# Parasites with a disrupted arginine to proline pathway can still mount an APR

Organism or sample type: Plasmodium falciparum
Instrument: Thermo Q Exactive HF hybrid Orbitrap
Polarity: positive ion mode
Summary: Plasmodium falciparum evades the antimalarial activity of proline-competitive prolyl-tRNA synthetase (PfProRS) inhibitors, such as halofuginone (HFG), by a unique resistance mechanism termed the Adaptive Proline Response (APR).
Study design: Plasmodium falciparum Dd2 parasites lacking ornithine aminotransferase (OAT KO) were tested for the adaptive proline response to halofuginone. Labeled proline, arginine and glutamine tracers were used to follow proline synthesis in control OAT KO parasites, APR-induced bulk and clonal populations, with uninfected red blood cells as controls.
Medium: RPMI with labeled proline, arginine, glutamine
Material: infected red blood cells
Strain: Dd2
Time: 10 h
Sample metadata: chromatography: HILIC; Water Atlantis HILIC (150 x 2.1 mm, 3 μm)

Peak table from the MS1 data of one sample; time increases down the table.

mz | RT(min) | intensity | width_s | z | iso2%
177.043 | 5.11 | 7.0e5 | 10 | - | -
122.097 | 5.11 | 6.8e5 | 3 | - | -
717.059 | 5.11 | 5.0e5 | 29 | - | -
442.058 | 5.11 | 4.4e5 | 31 | - | -
196.169 | 5.12 | 1.9e6 | 4 | - | -
143.118 | 5.12 | 9.2e5 | 4 | - | -
187.225 | 5.12 | 4.4e5 | 4 | - | -
102.128 | 5.12 | 4.3e5 | 2 | 1 | -
100.075 | 5.13 | 2.1e6 | 1 | - | -
102.128 | 5.14 | 4.5e5 | 4 | - | -
179.040 | 5.16 | 7.5e5 | 7 | - | -
177.043 | 5.16 | 7.7e5 | 2 | - | -
122.097 | 5.16 | 7.3e5 | 7 | - | -
393.049 | 5.16 | 4.8e5 | 30 | - | -
137.046 | 5.17 | 2.8e6 | 2 | - | -
141.000 | 5.17 | 5.5e5 | 11 | - | -
198.185 | 5.18 | 2.6e6 | 1 | - | -
196.169 | 5.18 | 1.7e6 | 1 | - | -
444.056 | 5.19 | 1.1e6 | 28 | - | -
713.065 | 5.19 | 1.1e6 | 30 | - | -
711.068 | 5.19 | 9.6e5 | 30 | - | -
448.050 | 5.19 | 8.1e5 | 32 | - | -
143.118 | 5.19 | 6.8e5 | 3 | - | -
285.046 | 5.19 | 6.2e5 | 33 | - | -
391.052 | 5.19 | 5.0e5 | 28 | - | -
709.071 | 5.19 | 4.8e5 | 27 | - | -
287.043 | 5.19 | 4.1e5 | 32 | - | -
338.049 | 5.19 | 2.1e6 | 28 | - | -
340.046 | 5.19 | 1.6e6 | 28 | - | -
342.043 | 5.19 | 7.2e5 | 25 | - | -
198.185 | 5.20 | 2.7e6 | 2 | - | -
196.169 | 5.20 | 1.9e6 | 2 | - | -
100.075 | 5.20 | 1.9e6 | 1 | - | -
186.221 | 5.20 | 1.7e6 | 2 | - | -
336.052 | 5.20 | 1.2e6 | 27 | - | -
742.537 | 5.21 | 4.0e5 | 3 | 1 | -
80.948 | 5.22 | 4.5e5 | 13 | - | -
268.103 | 5.22 | 1.1e6 | 6 | - | -
101.071 | 5.22 | 4.4e5 | 3 | - | -
718.536 | 5.23 | 8.6e5 | 3 | 1 | -
720.552 | 5.23 | 6.2e5 | 3 | 1 | 13
196.169 | 5.23 | 1.7e6 | 3 | - | -
692.520 | 5.23 | 1.6e6 | 3 | 1 | 9
690.504 | 5.23 | 6.9e5 | 3 | 1 | -
651.533 | 5.24 | 7.0e5 | 4 | 1 | -
625.517 | 5.24 | 2.5e6 | 4 | 1 | -
627.533 | 5.25 | 1.6e6 | 5 | 1 | -
623.502 | 5.25 | 9.7e5 | 3 | 1 | -
797.530 | 5.25 | 3.8e5 | 3 | 1 | -
790.557 | 5.25 | 2.7e6 | 3 | 1 | -
775.546 | 5.25 | 2.2e6 | 3 | 1 | -
788.541 | 5.25 | 1.2e6 | 4 | - | -
773.530 | 5.26 | 1.1e6 | 4 | 1 | -
98.984 | 5.26 | 6.9e5 | 3 | - | -
337.273 | 5.26 | 5.7e5 | 3 | 1 | -
587.502 | 5.26 | 3.8e5 | 3 | 1 | -
591.534 | 5.26 | 1.5e6 | 3 | 1 | 10
747.515 | 5.26 | 8.7e5 | 3 | 1 | -
165.113 | 5.26 | 6.4e5 | 5 | - | -
313.273 | 5.26 | 4.8e5 | 3 | 1 | -
629.550 | 5.26 | 4.1e5 | 4 | 1 | -
573.487 | 5.27 | 2.2e6 | 3 | 1 | -
339.288 | 5.27 | 2.0e6 | 4 | 1 | 2
749.530 | 5.27 | 1.9e6 | 4 | 1 | 11
764.541 | 5.27 | 1.8e6 | 3 | 1 | -
549.487 | 5.27 | 1.5e6 | 3 | 1 | 7
589.518 | 5.27 | 1.3e6 | 3 | 1 | -
597.487 | 5.27 | 1.2e6 | 3 | 1 | -
563.502 | 5.27 | 1.0e6 | 3 | 1 | 6
173.021 | 5.27 | 1.0e6 | 3 | - | -
794.590 | 5.27 | 9.7e5 | 4 | 1 | 12
771.514 | 5.27 | 9.0e5 | 4 | 1 | -
789.545 | 5.27 | 6.2e5 | 3 | - | -
261.036 | 5.27 | 5.9e5 | 2 | - | -
777.563 | 5.27 | 5.4e5 | 4 | 1 | 20
653.549 | 5.27 | 5.4e5 | 5 | 1 | -
762.525 | 5.27 | 5.3e5 | 3 | 1 | -
493.292 | 5.27 | 4.1e5 | 3 | 1 | -
493.388 | 5.27 | 5.9e5 | 3 | 1 | -
467.372 | 5.27 | 5.6e5 | 3 | 1 | -
449.148 | 5.27 | 4.7e5 | 3 | 1 | -
466.174 | 5.27 | 4.1e5 | 3 | 1 | -
74.096 | 5.29 | 4.5e5 | 10 | - | -
283.174 | 5.29 | 7.5e5 | 4 | 1 | -
130.159 | 5.29 | 6.0e5 | 11 | - | -
198.185 | 5.30 | 2.9e6 | 5 | - | -
158.027 | 5.30 | 1.4e6 | 2 | - | -
616.175 | 5.30 | 1.0e6 | 21 | 1 | -
300.201 | 5.30 | 8.9e5 | 4 | 1 | -
216.085 | 5.30 | 9.8e5 | 8 | - | -
669.179 | 5.31 | 3.9e5 | 18 | - | -
198.185 | 5.31 | 3.2e6 | 1 | - | -
216.085 | 5.33 | 8.6e5 | 1 | - | -
198.185 | 5.34 | 3.4e6 | 1 | - | -
100.075 | 5.35 | 2.7e6 | 5 | - | -
196.169 | 5.35 | 2.5e6 | 6 | - | -
195.088 | 5.35 | 4.3e5 | 4 | - | -
102.128 | 5.35 | 3.9e5 | 6 | - | -
199.188 | 5.36 | 5.2e5 | 15 | - | -
100.075 | 5.37 | 2.8e6 | 2 | - | -
